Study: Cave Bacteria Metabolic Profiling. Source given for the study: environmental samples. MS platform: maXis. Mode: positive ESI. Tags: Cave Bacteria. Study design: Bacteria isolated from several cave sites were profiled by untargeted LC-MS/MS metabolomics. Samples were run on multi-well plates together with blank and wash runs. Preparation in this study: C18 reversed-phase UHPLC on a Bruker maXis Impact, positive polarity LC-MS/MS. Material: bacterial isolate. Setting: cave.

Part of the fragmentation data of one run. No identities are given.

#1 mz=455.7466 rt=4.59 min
110.069/999; 122.070/137; 144.063/283; 150.064/127; 155.090/195; 179.090/164; 197.101/226; 225.094/394; 242.206/127; 252.191/382; 255.094/256; 266.120/120; 271.135/219; 272.120/162; 281.217/138; 307.146/130; 309.212/133; 325.156/219; 335.140/124; 353.150/219; 370.177/152; 391.163/120

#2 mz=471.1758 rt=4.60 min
110.072/70; 123.115/64; 144.045/60; 159.085/57; 195.059/492; 196.064/66; 202.104/73; 213.070/353; 214.072/58; 281.095/897; 282.100/85; 283.106/54; 292.107/61; 299.105/636; 300.109/64; 310.113/59; 324.212/147; 367.130/394; 371.210/117; 385.139/313; 386.135/88; 471.175/999

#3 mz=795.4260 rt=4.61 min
116.067/35; 129.101/54; 130.063/292; 147.110/86; 167.079/501; 168.080/55; 169.131/98; 197.126/73; 225.095/49; 229.154/73; 243.109/192; 244.113/65; 246.176/217; 271.102/126; 290.110/40; 359.258/58; 437.174/999; 438.176/303; 442.296/111; 550.255/207; 551.260/74; 795.426/551

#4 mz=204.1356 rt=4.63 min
77.040/52; 78.042/96; 79.054/44; 85.932/35; 86.109/38; 103.053/316; 104.056/78; 105.069/999; 105.948/41; 106.072/107; 111.043/35; 119.048/36; 121.078/39; 130.062/178; 131.045/41; 131.082/37; 146.901/37; 148.070/69; 149.057/45; 149.079/49; 161.952/41; 186.052/35

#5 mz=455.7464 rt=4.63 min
110.069/999; 144.061/224; 162.068/196; 185.069/257; 197.100/306; 211.143/181; 225.094/412; 227.095/185; 242.209/232; 252.193/561; 255.096/219; 261.110/177; 266.121/233; 271.135/381; 272.123/225; 280.137/617; 281.143/207; 325.156/316; 335.144/211; 353.152/390; 370.181/233; 424.184/181

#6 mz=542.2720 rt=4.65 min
116.069/829; 120.080/428; 136.074/838; 155.077/524; 183.146/429; 187.106/467; 213.085/856; 217.132/573; 227.115/449; 229.151/999; 233.137/685; 245.125/726; 255.110/715; 266.132/503; 283.102/400; 284.155/328; 312.153/481; 337.219/438; 365.215/366; 399.198/356; 448.214/362; 475.210/431

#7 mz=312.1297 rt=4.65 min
116.070/37; 132.048/37; 140.048/47; 144.080/37; 160.051/78; 167.058/696; 168.060/97; 178.058/143; 185.069/999; 186.071/120; 188.041/147; 193.094/37; 195.051/200; 196.057/125; 206.054/202; 207.055/47; 213.061/228; 214.066/47; 266.125/119; 273.131/209; 274.135/65; 301.123/50

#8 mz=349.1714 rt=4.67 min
86.097/154; 93.070/32; 103.053/105; 120.079/999; 121.082/84; 131.046/57; 156.101/65; 166.085/144; 233.186/151; 234.188/66

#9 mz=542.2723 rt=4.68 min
116.069/270; 120.079/217; 127.087/254; 136.074/559; 155.079/660; 167.079/221; 183.147/522; 187.107/444; 213.085/999; 215.099/224; 217.131/485; 229.149/313; 245.125/524; 261.128/321; 266.124/287; 284.157/337; 300.189/271; 312.152/503; 337.219/589; 365.213/506; 475.207/317; 476.214/206

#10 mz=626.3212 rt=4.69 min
116.069/127; 178.056/49; 183.147/635; 184.149/82; 188.044/99; 206.053/170; 211.141/524; 212.143/67; 229.151/169; 273.131/999; 274.134/185; 275.137/35; 301.125/671; 302.129/91; 326.203/181; 327.209/42; 398.176/171; 399.178/43; 623.022/84; 624.026/45

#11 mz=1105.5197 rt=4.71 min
183.145/42; 199.115/20; 211.146/37; 230.163/24; 326.207/22; 345.188/20; 360.190/26; 388.260/20; 526.747/20; 547.170/20; 615.769/20; 643.272/25; 698.315/20; 750.392/20; 782.417/20; 796.867/20; 797.787/25; 1070.503/37; 1084.532/62; 1085.538/63; 1086.541/41; 1105.519/999

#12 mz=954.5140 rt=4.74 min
86.061/144; 126.055/169; 183.147/150; 208.094/140; 229.153/223; 244.120/142; 261.128/198; 326.202/414; 344.178/206; 360.182/429; 381.120/225; 399.201/154; 402.189/148; 426.204/314; 427.208/171; 492.346/152; 504.135/150; 513.245/191; 653.608/152; 660.864/142; 707.897/173; 954.512/999
